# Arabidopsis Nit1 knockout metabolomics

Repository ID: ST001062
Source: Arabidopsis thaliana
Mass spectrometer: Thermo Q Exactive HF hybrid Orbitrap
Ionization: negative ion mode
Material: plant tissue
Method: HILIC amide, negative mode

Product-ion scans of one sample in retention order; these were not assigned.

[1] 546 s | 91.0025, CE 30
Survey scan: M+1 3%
80.128 962
80.272 999

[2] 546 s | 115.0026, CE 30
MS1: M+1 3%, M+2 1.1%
71.013 999
115.003 122

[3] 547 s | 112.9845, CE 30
51.219 999
107.558 973

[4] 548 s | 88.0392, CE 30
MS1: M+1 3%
88.039 999

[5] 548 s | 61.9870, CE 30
61.987 999

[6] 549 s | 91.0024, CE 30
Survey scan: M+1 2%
52.484 828
65.389 838
65.888 999
68.128 850
75.396 803

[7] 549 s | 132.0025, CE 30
71.012 121
88.039 999
114.019 49
115.003 227

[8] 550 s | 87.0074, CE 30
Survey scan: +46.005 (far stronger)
50.438 76
57.231 92
81.180 82
87.008 999

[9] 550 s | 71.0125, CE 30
62.676 73
71.013 999

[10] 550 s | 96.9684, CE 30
78.958 999
96.968 151

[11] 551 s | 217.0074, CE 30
61.987 48
88.039 96
96.968 48
115.002 39
132.029 999

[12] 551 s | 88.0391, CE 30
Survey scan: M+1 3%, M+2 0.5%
88.039 999
